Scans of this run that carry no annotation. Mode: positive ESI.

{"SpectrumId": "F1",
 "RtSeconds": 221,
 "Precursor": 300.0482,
 "mass_to_charge": [101.9557,111.1136,117.0691,120.9036,121.9454,130.0653,131.0683,134.9797,142.0618,143.0849,144.0803,150.1450,157.0767,170.0784,180.9912,204.8988,244.1111,254.0955,255.0905,256.0988,257.1003,258.1082,267.0957,268.0909,269.1084,271.1222,272.1262,273.1372],
 "ab": [12,13,37,13,15,22,13,11,17,12,87,12,41,11,12,13,20,19,23,100,40,15,13,12,36,53,13,13]}

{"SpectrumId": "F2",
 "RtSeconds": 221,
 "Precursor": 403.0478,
 "mass_to_charge": [111.9228,127.8909,141.0704,150.0597,154.0649,163.8679,169.0832,177.1057,197.0470,197.9616,203.0597,230.0685,230.7664,231.0660,232.0623,243.1240,245.0842,246.0873,248.0143,266.9819,272.0936,276.0990,277.9374,281.9568,316.1157,332.2325,361.9750,399.7681],
 "ab": [12,8,15,8,10,14,16,12,14,9,11,15,12,100,13,14,13,20,6,10,16,18,6,11,38,14,10,12]}

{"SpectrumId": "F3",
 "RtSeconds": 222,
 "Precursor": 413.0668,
 "mass_to_charge": [114.0944,145.0074,156.9588,169.0987,173.0948,176.9310,182.0729,195.0766,196.0815,198.0820,199.0439,201.0256,213.0923,220.7994,229.0794,240.9596,241.0859,242.0895,243.0371,244.0869,255.0979,256.1081,279.8752,282.1115,283.1004,326.1382,326.1811,327.1449],
 "ab": [11,6,5,5,6,6,8,7,7,6,6,6,16,5,5,7,100,28,6,6,9,5,7,9,10,38,7,9]}

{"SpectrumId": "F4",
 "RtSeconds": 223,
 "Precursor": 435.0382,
 "mass_to_charge": [201.0595,217.0683,218.9225,222.8863,234.0645,289.0828,346.1385,362.8881,384.3133],
 "ab": [90,90,97,90,95,100,82,69,67]}

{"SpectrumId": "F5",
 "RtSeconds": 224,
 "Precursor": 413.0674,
 "mass_to_charge": [97.0776,108.9027,110.0480,114.0883,134.9863,140.9259,182.0742,185.0965,197.0605,198.0743,212.7613,213.0879,217.1174,236.0994,240.1750,241.0863,241.2125,242.0292,242.0905,243.0924,255.0967,256.1026,278.9099,283.0954,326.0896,326.1396,327.1461,332.0431],
 "ab": [5,4,4,6,5,5,5,8,5,4,4,15,5,4,4,100,5,4,9,8,14,5,6,13,4,41,12,5]}

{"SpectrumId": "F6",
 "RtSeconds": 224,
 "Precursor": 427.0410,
 "mass_to_charge": [112.1479,121.0632,168.9457,171.0762,176.0712,188.0303,195.0818,203.0819,211.9173,227.0741,228.0739,255.0618,256.0664,257.0782,269.0862,282.0230,296.0780,296.1020,297.0654,305.8908,340.1186,341.1129,344.0045,349.1808,350.8377,359.2416,360.8618,364.1775],
 "ab": [27,47,30,27,14,26,45,27,42,29,23,100,35,23,30,27,29,35,20,34,83,33,24,26,33,25,17,23]}

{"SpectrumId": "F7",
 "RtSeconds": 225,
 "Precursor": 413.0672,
 "mass_to_charge": [114.0935,198.0682,213.0916,214.0936,241.0865,242.0900,243.0899,255.1036,282.1109,283.0938,284.0961,326.1376,327.1411],
 "ab": [4,5,9,4,100,18,3,10,8,9,5,42,12]}

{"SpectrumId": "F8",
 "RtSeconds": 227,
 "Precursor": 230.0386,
 "mass_to_charge": [105.9447,118.0665,120.0452,121.0503,128.0484,129.0546,136.9706,140.0437,142.1240,146.0556,147.0634,154.8833,156.0388,157.9675,159.0449,164.0943,174.0544,174.9769,175.0588,176.0553,184.8968,188.0740,192.1683],
 "ab": [4,7,25,9,17,7,8,10,8,9,10,8,9,9,7,7,100,4,25,7,4,6,3]}

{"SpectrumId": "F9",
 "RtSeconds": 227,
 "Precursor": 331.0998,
 "mass_to_charge": [106.9529,108.9609,144.0810,167.0625,206.0737,210.9073,214.9120,216.8068,241.0795,255.0907,260.9121,274.1605,286.1052,317.0176],
 "ab": [60,44,41,65,70,35,14,81,62,49,100,38,44,62]}

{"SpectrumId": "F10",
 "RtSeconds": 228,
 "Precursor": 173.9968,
 "mass_to_charge": [120.0471,128.0510,130.9677,132.0382,156.0448],
 "ab": [44,100,35,54,37]}

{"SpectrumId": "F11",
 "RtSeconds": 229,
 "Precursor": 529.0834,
 "mass_to_charge": [129.1067,143.0723,144.0839,145.0814,157.0738,158.0825,172.0695,174.0599,186.9212,218.0424,218.9692,230.1164,256.1059,257.1086,259.2207,269.1053,271.1259,272.1245,282.8827,296.1158,300.1536,301.1578,310.9485,337.8383,347.9063,357.8812,376.8037,393.2560],
 "ab": [15,20,23,13,24,20,16,28,15,20,20,14,21,24,13,14,95,87,16,14,100,15,13,14,16,13,22,24]}

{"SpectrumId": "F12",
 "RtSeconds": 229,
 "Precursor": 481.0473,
 "mass_to_charge": [104.0481,111.9141,131.9833,157.0857,158.8066,170.1586,171.0528,196.0322,235.2806,241.0797,248.8451,252.0964,253.1068,253.9224,254.1064,256.1031,258.1196,270.1058,271.1249,281.0946,298.1845,300.1447,357.1324,359.2455,378.8231,414.9589],
 "ab": [36,44,26,46,27,45,34,100,4,33,30,55,51,11,30,35,38,24,35,27,31,38,48,29,26,27]}

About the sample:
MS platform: maXis
Material: natural product library compound MLS001140705
Method: Bruker maXis qTOF, positive ESI, C18 reversed phase LC-MS/MS
Run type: standard
Title: NIH Natural Products Library
